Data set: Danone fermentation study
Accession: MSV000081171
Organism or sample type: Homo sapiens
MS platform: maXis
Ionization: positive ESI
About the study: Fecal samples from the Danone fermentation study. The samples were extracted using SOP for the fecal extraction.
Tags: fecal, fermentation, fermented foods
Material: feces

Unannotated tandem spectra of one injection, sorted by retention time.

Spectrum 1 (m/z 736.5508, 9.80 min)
strong (>30%): 736.5496
medium (5-30%): 117.0902 460.2779 461.2796 689.4504 690.4540 733.4852 733.5488 733.9882 734.6099
weak (<5%): 103.0431 206.1410 255.1161 265.2814 334.3293 452.2321 458.3043 479.3583 570.6022 680.4762 700.5350 734.5386

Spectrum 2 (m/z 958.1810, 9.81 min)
strong (>30%): 87.0440 958.1775
medium (5-30%): 117.0881 175.1340 371.2441 447.2926 505.3341 563.3744 621.4183 679.4555 680.4668 737.5002 795.5355 853.5730 911.6321 936.6413 937.1458 937.6533 955.1730 955.6426 955.7000 956.2075

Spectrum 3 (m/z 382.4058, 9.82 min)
strong (>30%): 382.4022
medium (5-30%): 85.0981 126.1366 228.2373 339.1866
weak (<5%): 88.0727 121.0982 123.0401 169.1904 202.9921 203.1293 243.2071 275.0270 313.0745 321.2953 335.2789 339.2180 357.1819 359.1910

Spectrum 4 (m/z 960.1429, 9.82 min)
strong (>30%): 958.1819 960.1477
medium (5-30%): 87.0437 621.4222 936.6403 937.1491 957.1664 957.6656
weak (<5%): 175.1298 233.1803 331.2109 389.2526 505.3448 563.3822 679.4639 680.4696 737.5073 795.5466 853.5927 911.6188 937.6312 956.2141

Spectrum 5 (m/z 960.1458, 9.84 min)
strong (>30%): 957.1670 957.6626 958.1829 960.1441
medium (5-30%): 936.6398 937.1450 937.6439
weak (<5%): 87.0436 117.0908 175.1314 233.1756 447.2913 505.3390 563.3760 621.4280 679.4619 737.5013 738.5052 795.5468 911.6283 955.7221 958.5745

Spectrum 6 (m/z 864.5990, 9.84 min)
strong (>30%): 864.6060
medium (5-30%): 99.0833 117.0907 157.1226 200.1260 244.1677 255.2310 264.1808 293.2019 417.2396 562.4023 616.1060 647.5391 699.5016 860.1699 860.2507 860.5730 860.9216 861.2555 861.6119 862.1216 862.6249

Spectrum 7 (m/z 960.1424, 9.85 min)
strong (>30%): 960.1429
medium (5-30%): 87.0434 936.6479 937.1404 957.1637 957.6653 958.1795
weak (<5%): 99.0833 115.0764 117.0908 175.1332 203.1284 206.1413 447.2943 621.4146 737.5015 795.5491 796.5357 937.6407 938.1351 957.7500 957.9915

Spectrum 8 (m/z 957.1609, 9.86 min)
strong (>30%): 87.0435 936.6394 957.1585
medium (5-30%): 175.1341 203.1299 291.2119 331.2026 389.2523 505.3369 563.3784 679.4632 737.4990 795.5335 853.5884 907.6254 911.6325 937.1373 937.6176 938.6587 953.6504 954.6920 955.1756

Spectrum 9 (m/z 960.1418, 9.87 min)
strong (>30%): 957.6675 960.1426
medium (5-30%): 936.6377 957.1671 958.1816
weak (<5%): 87.0450 99.0801 117.0891 145.0868 175.1306 505.3343 621.4172 679.4560 737.5149 794.6103 795.5509 907.6132 937.1328 937.6425 955.6968 956.7065 957.0881

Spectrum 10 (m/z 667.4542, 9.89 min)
strong (>30%): 667.4545
medium (5-30%): 118.0965 175.1352 186.1241 603.4249 665.4510 665.8076
weak (<5%): 117.0897 212.1086 215.1484 247.1602 460.9849 648.6385 660.4679 660.7942 664.4625 664.7911

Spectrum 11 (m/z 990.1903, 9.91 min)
strong (>30%): 988.6706 990.1887
medium (5-30%): 986.1959 986.7336 987.2160 987.7177 988.2184
weak (<5%): 117.0913 157.1218 175.1340 344.9014 561.3587 621.4205 650.4636 668.8099 787.8782 820.5767 823.5518 853.5876 903.0121 959.6664 979.2073

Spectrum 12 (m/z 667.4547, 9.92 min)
strong (>30%): 667.4542
medium (5-30%): 117.0900 665.8033
weak (<5%): 87.0437 99.0787 115.0742 175.1320 186.1233 215.1424 244.1738 267.1763 267.8456 273.1895 286.8611 380.2457 387.2437 438.7898 487.3269 621.4272 660.4536 661.1343 665.4827

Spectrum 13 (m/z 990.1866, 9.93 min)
strong (>30%): 990.1890
medium (5-30%): 987.2104 987.7106 988.5994 988.6713
weak (<5%): 81.0320 87.0433 117.0904 175.1325 233.1733 389.2505 505.3333 563.3814 621.4254 679.4502 911.6595 960.1565 985.7499 986.1956 986.6835 987.5680 988.2081

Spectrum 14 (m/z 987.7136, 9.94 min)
strong (>30%): 983.6951 986.1856 987.7091
medium (5-30%): 81.0304 87.0429 101.0696 175.1318 363.2271 389.2637 447.2975 447.8069 505.3527 621.4324 679.4601 777.5298 795.5338 879.6081 902.5976 911.6264 965.6478 984.6855 984.7321

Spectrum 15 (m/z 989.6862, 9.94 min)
strong (>30%): 989.6834
medium (5-30%): 986.2079 986.6932 987.2059 987.7078
weak (<5%): 87.0427 99.0822 115.0752 117.0907 157.1231 175.1315 233.1738 273.1947 314.6919 505.3363 563.3782 736.5168 737.5067 795.5430 979.2057 981.0841 987.6279

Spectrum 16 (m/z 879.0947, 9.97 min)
strong (>30%): 876.6139 879.0981
medium (5-30%): 99.0782 157.1244 206.1284 833.5612 835.0806 855.5945 856.1016 875.1101 875.5945 875.6641 876.1235 876.7344 877.1152 877.4209
weak (<5%): 233.1759 322.7353 365.1349 527.3614 758.8303 807.6151

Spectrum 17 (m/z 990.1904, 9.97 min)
strong (>30%): 990.1898
medium (5-30%): 986.1876 986.6884 987.2045 987.7139 988.2122 988.6683
weak (<5%): 87.0456 117.0921 447.2953 505.3276 563.3813 679.4633 737.5078 795.5486 911.6286 965.6635 966.6649 986.5887 987.6117 988.0199 988.5803

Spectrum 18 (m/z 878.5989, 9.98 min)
strong (>30%): 878.5937
medium (5-30%): 157.1239 337.0976 694.6309 807.6279 826.5860 855.5796 856.1012 856.5943 857.5559 874.1125 874.6192 875.5906 875.6482 876.1277 876.6195
weak (<5%): 99.0805 283.2636 287.6924 686.1262 764.6348 822.2245

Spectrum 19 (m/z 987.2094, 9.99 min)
strong (>30%): 87.0434 987.1995
medium (5-30%): 99.0800 117.0909 157.1195 175.1321 313.1977 371.2413 447.2921 505.3302 563.3742 621.4182 679.4564 737.4970 853.5991 911.6112 913.6245 965.6562 967.1575 969.6954 983.6985 984.2066

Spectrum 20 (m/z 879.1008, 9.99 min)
strong (>30%): 879.0975
medium (5-30%): 115.0782 157.1222 565.3824 855.5873 856.0842 875.6072 876.1218 876.6269 877.1199 877.5955
weak (<5%): 159.0707 337.1071 365.1307 371.2368 710.8894 782.8569 856.5865 870.4359 872.1206 875.1091 876.5491

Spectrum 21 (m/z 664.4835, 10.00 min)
strong (>30%): 81.0308 87.0429 117.0906 175.1329 215.1441 244.1658 267.1772 325.2183 389.2537 438.2922 447.2952 467.3083 505.3362 563.3786 621.4122 661.4437
medium (5-30%): 233.1734 302.2020 305.8741 380.2480 409.2755 438.7965

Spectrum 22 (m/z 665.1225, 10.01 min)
strong (>30%): 81.0303 87.0431 99.0804 117.0901 175.1325 186.1238 215.1466 233.1769 247.8300 267.1802 273.1866 305.8719 363.9130 409.2674 438.2918 447.2919 467.3026 505.3366 563.3728 621.4193 661.4664
medium (5-30%): 331.2200

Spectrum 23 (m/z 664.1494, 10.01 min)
strong (>30%): 81.0302 87.0435 117.0910 175.1331 186.1238 215.1426 247.8295 267.1760 305.8704 306.2104 389.2506 409.2697 447.2886 448.2970 467.3106 496.8313 505.3328 525.3486 563.3735 621.4153 660.4641 661.4954

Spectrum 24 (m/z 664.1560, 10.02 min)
strong (>30%): 81.0314 87.0428 101.0943 117.0901 175.1376 215.1456 233.1752 244.1666 247.8290 267.1777 273.1859 305.8705 380.2490 389.2517 409.2687 438.2859 438.7968 447.2968 496.3300 505.3397 621.4216 661.4521

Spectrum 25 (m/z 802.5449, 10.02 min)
strong (>30%): 87.0440 799.5381 800.5573 800.8989 802.5402
medium (5-30%): 81.0308 145.0844 200.1241 258.1675 337.1111 341.1959 417.2706 487.3072 736.5983 746.0085 783.5530 783.8845 798.5909 799.2314 799.6189 800.0107 800.6276

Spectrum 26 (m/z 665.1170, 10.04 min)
strong (>30%): 81.0317 87.0437 101.0965 117.0923 157.1061 175.1318 186.1257 228.8205 244.1666 247.8338 273.1839 305.8738 306.2012 331.2250 351.2299 363.9124 438.2881 447.2931 467.3119 505.3341 621.4205 663.4628

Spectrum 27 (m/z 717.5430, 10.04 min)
strong (>30%): 717.5413
medium (5-30%): 101.0695 139.0754 267.1731 337.1002 375.7640 401.1738 401.2215 402.2290 406.2522 435.2903 436.2927 646.5284 648.5557 649.5652 667.4545 668.1197 713.4797 714.5044 714.5503 715.4902 715.5539

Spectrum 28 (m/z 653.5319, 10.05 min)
strong (>30%): 337.1041
medium (5-30%): 317.1714 338.1086 653.5298
weak (<5%): 115.0753 117.0901 166.1316 295.1851 339.1133

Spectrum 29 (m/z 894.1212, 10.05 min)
strong (>30%): 894.1193
medium (5-30%): 87.0461 99.0803 293.6914 296.1887 337.1106 429.0877 611.3939 669.5118 722.6230 833.1200 840.8824 841.5536 841.5886 841.9197 890.5960 890.6577 891.1478 891.6451 892.1182 892.1848 892.6167

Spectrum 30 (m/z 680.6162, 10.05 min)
strong (>30%): 337.1034 365.1364
medium (5-30%): 81.0300 273.1902 338.1089 366.1371 662.6133 677.4160 677.4691 678.4155 680.6210
weak (<5%): 281.1111 367.1370 409.2595 613.4804 619.0269 631.4006 663.6163 677.1385 677.3275 677.5602 678.4901

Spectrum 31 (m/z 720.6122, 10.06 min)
strong (>30%): 720.6088
medium (5-30%): 87.0443 206.1413 233.1735 286.8563 337.1168 359.0868 365.7297 397.2920 435.2923 436.2923 588.1489 649.5820 667.4523 667.7429 667.7762 667.8085 668.1146 717.5310 717.8385 718.1817 718.5396

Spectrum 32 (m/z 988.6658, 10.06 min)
strong (>30%): 986.6805 988.6611
medium (5-30%): 87.0434 795.5485 966.1582 986.1871
weak (<5%): 115.0745 175.1339 203.1310 273.1862 389.2561 505.3344 622.4132 679.4600 738.5094 796.5527 853.5878 965.6573 966.6692 969.6795 984.7219 985.7272

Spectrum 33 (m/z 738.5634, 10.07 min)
strong (>30%): 735.4547 738.5621
medium (5-30%): 337.1055 736.4541 736.5574 736.6075
weak (<5%): 101.0670 102.0749 133.0844 255.2387 256.2369 365.1277 421.2240 454.2943 613.5038 631.4011 667.8275 689.4478 727.8314 733.9377 735.3393 737.0176

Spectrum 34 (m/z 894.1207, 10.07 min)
strong (>30%): 894.1212
medium (5-30%): 101.0729 145.0897 157.1240 244.1536 337.1049 365.1622 376.2336 571.4173 656.4795 657.5025 723.5192 723.5709 760.5500 814.5330 841.5906 872.5876 890.7094 891.1386 891.6365 892.1220 892.3094

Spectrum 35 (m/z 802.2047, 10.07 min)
strong (>30%): 800.5505 802.2047
medium (5-30%): 81.0330 87.0441 131.0415 175.1351 200.1246 203.1260 261.1836 291.1474 316.2272 481.9756 712.4729 772.0137 783.5383 783.8845 787.1981 795.5520 798.5574 798.9083 799.4821 799.6098

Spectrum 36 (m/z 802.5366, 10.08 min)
strong (>30%): 800.8837 802.5413
medium (5-30%): 87.0438 229.1448 337.1044 533.3199 765.4811 795.5447 799.5858 799.6149 799.9000 800.0240 800.2408 800.5511 800.6187
weak (<5%): 101.0952 255.1619 473.2869 488.3030 634.4154 679.4578 799.2339

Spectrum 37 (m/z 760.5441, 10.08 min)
strong (>30%): 101.0717 756.4965 757.0005 757.5095 758.0287 758.5265 760.5420
medium (5-30%): 117.0907 334.2298 389.2572 445.2420 446.2641 476.2454 476.2773 477.2734 478.2723 481.3343 663.5532 739.5124 757.6081 758.4808 758.6319

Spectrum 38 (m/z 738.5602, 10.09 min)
strong (>30%): 735.4477 738.5627
medium (5-30%): 87.0423 101.0708 109.1038 255.2296 337.1021 689.4482 736.4557 736.6184 736.7051
weak (<5%): 102.0734 217.1132 247.1180 310.8446 351.2513 411.3600 421.2267 425.3460 652.3079 695.3945 735.6083

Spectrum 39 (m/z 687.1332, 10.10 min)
strong (>30%): 685.4327 687.1340
medium (5-30%): 87.0431 186.1205 215.1457 337.1019 445.2776 524.3455 620.3811 630.3754 641.6991 643.4358 666.7750 667.4581 668.1149 668.4577 679.4581 683.5305 684.4210 684.4838 684.5413 685.5519

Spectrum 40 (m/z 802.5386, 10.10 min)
strong (>30%): 87.0429 799.6204 802.5339
medium (5-30%): 117.0870 200.1228 203.1266 229.1439 253.8571 272.1397 371.2434 639.4982 729.0047 749.1923 783.5402 798.5862 798.6307 799.2255 799.5401 800.4935 800.5436 800.6279 800.8879

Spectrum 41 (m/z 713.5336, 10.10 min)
strong (>30%): 401.2271 713.5312
medium (5-30%): 157.1169 159.1379 201.1623 367.1396 402.2231 403.2317 642.5667 709.5598 709.7402 710.1334 710.8075 711.1544 711.4691 711.5303 711.8038
weak (<5%): 97.0564 209.1182 606.1964 687.4675 710.2808

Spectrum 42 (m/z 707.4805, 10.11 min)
strong (>30%): 365.1345 639.4954 640.4955
medium (5-30%): 90.9757 337.2785 366.1384 401.2141 639.4250 641.5021 691.6630 703.8269 704.4597 704.9136 704.9792 705.4169 705.4687 705.5226 705.8038 707.4709
weak (<5%): 365.0634 687.4699 703.5503

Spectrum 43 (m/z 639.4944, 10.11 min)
strong (>30%): 639.4905
medium (5-30%): 87.0443 200.1242 325.2001 329.2073 337.1098 338.1252 359.2657 363.0405 365.1481 438.7983 543.7228 548.1078 551.3707 630.0090 635.9791 636.5101 636.5527 637.3193 637.3793 637.5248 637.9258

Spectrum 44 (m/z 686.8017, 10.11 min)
strong (>30%): 686.7990
medium (5-30%): 81.0317 175.1349 185.1157 186.1260 233.1776 244.1663 247.8329 255.1006 267.1779 287.1895 371.2369 554.3594 667.4442 667.7859 679.4599 683.4641 683.5228 683.9288 684.1273 684.4883 685.1583

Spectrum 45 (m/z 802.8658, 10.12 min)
strong (>30%): 639.4991 799.6251 800.5576 800.8850 801.2216 802.8717
medium (5-30%): 81.0285 87.0426 117.0865 200.1215 315.2140 341.2019 447.2916 640.4966 737.5037 784.2040 799.2390 799.5364 800.0384 800.4509 800.6143 801.0385

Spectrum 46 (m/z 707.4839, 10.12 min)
strong (>30%): 365.1359 639.4968 640.4975
medium (5-30%): 366.1384 641.4952 704.9674 705.4727 705.5179 705.5643 705.8019
weak (<5%): 87.0443 101.0714 316.8694 337.2754 421.7491 679.0500 686.8156 704.4904 704.5588 705.3586 705.4023 705.9708

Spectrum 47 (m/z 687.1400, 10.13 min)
strong (>30%): 685.4398 687.1389
medium (5-30%): 117.0906 175.1303 186.1285 215.1526 273.1886 285.8526 305.8748 329.1984 331.2110 345.2292 389.2600 438.2911 487.3174 505.3374 619.3985 683.5062 684.4991 685.1497 685.3473 685.5499

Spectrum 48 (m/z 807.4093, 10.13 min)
strong (>30%): 639.4949 640.5005 803.2214 803.5565
medium (5-30%): 101.0748 641.5128 728.0074 783.4916 783.8665 802.8719 803.0944 803.8975 804.2242 804.5845 804.6292 805.5363 805.6158
weak (<5%): 81.0307 185.1123 206.1491 301.2163 784.2082

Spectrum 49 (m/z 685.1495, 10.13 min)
strong (>30%): 117.0907 158.1276 175.1293 186.1264 215.1416 233.1779 235.1613 281.1319 305.8702 306.2076 363.2388 367.1385 447.2936 467.8362 525.8675 663.6213 678.4767 681.5672 683.4732

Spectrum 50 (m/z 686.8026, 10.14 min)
strong (>30%): 686.8005
medium (5-30%): 81.0310 99.0807 186.1230 200.1248 215.1481 244.1669 267.1803 305.8684 313.1932 667.4396 683.4559 684.4683 685.1573
weak (<5%): 101.0945 117.0773 325.2223 447.2945 563.3787 680.4640 683.5201

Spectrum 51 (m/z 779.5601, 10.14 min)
strong (>30%): 779.5644
medium (5-30%): 87.0429 99.0801 101.0724 117.0890 197.1192 215.1497 302.7139 467.3109 497.3077 505.3332 553.3682 583.3969 621.4199 640.4945 679.4598 738.5062 739.5134 775.5947 777.5667 777.6091 778.0318

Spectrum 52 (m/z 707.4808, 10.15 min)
strong (>30%): 365.1326 639.4950
medium (5-30%): 81.0301 337.1087 366.1414 640.5030 687.4573 690.4608 704.4855 704.5415 704.5839 704.9709 705.4639 705.5230 705.5700 705.7955 707.4787
weak (<5%): 261.1331 338.1041 574.4994 619.4104 704.8458

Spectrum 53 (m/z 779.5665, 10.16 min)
strong (>30%): 779.5596
medium (5-30%): 87.0427 99.0807 117.0931 157.1232 186.1266 247.8311 255.1543 284.7016 305.8698 325.2205 340.2904 409.2741 467.3067 523.3356 612.9261 641.4456 690.9692 737.4822 775.5645 777.4857 777.5618

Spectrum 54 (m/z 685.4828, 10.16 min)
strong (>30%): 81.0315 115.0720 117.0896 175.1346 215.1440 233.1763 247.8294 273.1870 305.1968 349.1974 464.8571 503.3237 505.3340 614.4827 678.4438 681.7763 683.4333 683.5275 685.4875

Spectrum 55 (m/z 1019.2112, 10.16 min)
strong (>30%): 1017.6821 1019.2041
medium (5-30%): 87.0438 117.0896 175.1304 995.1838 1015.7023 1016.1926 1016.2232 1016.7086 1017.2304
weak (<5%): 503.3131 589.3729 779.5734 915.4266 931.1188 990.2018 994.6741 995.6903 996.1743 1015.1768 1015.2304

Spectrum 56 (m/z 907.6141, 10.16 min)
strong (>30%): 905.6544 907.6216
medium (5-30%): 99.0818 157.1245 261.1434 469.9612 532.0182 591.4551 639.4987 738.5643 739.5797 740.5731 827.0453 862.5881 884.6002 885.1052 903.1394 903.6041 903.7024 904.6191 904.7106 905.1213

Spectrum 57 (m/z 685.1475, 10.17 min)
strong (>30%): 81.0316 87.0438 117.0920 157.1217 175.1346 186.1275 200.1192 215.1411 233.1722 248.1640 267.1770 273.1884 302.7086 306.2042 325.2230 418.2960 505.3346 554.3719 679.4525 681.5612 681.9790 683.5722

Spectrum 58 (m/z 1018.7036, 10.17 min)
strong (>30%): 1018.6973
medium (5-30%): 87.0444 1015.2063 1015.7081 1016.2220 1016.7308
weak (<5%): 117.0890 175.1387 313.2012 539.3535 619.4213 661.4590 679.4544 851.5341 879.5773 958.3489 964.9097 994.6832 995.1873 1009.7159 1015.6328 1017.1589

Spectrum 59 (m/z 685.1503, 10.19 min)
strong (>30%): 99.0776 117.0893 186.1208 215.1514 229.1499 233.1683 273.1765 325.2128 345.2067 398.2771 438.2964 467.3097 496.3285 563.3755 621.4253 679.4611 679.8190 681.5201 681.5620 683.4302 683.5604 685.1496

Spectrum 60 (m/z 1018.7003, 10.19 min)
strong (>30%): 1018.6990
medium (5-30%): 87.0441 994.6949 1015.2057 1015.7090 1016.2215 1016.7180
weak (<5%): 81.0303 99.0820 117.0949 181.0854 261.1723 427.2761 554.3869 622.4295 737.5021 853.5729 855.5940 942.6829 995.1802 995.6791 1015.8123

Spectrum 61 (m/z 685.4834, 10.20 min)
strong (>30%): 81.0290 87.0437 117.0907 175.1307 186.1232 215.1477 233.1757 244.1673 247.8300 305.8716 331.2237 344.8996 438.2889 554.3729 679.4742 679.8140 683.4806
medium (5-30%): 273.1838 445.2755 525.3643

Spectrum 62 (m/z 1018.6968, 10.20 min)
strong (>30%): 1018.7023
medium (5-30%): 994.6854 995.1834 1015.2100 1015.7077 1016.2126 1016.7296
weak (<5%): 87.0420 203.1271 445.2876 563.3997 619.4042 737.5013 738.5067 778.5464 795.5378 852.6429 911.6316 965.6421 970.6624 995.6854 996.1718

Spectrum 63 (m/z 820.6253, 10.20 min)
strong (>30%): 820.6221
medium (5-30%): 101.0739 206.0390 337.1304 338.1007 365.1361 653.4995 654.4948 702.5051 705.6445 718.5070 753.5335 753.5692 760.5337 770.4927 802.8810 816.5790 816.8948 817.0714 817.2231 817.5707 818.6270
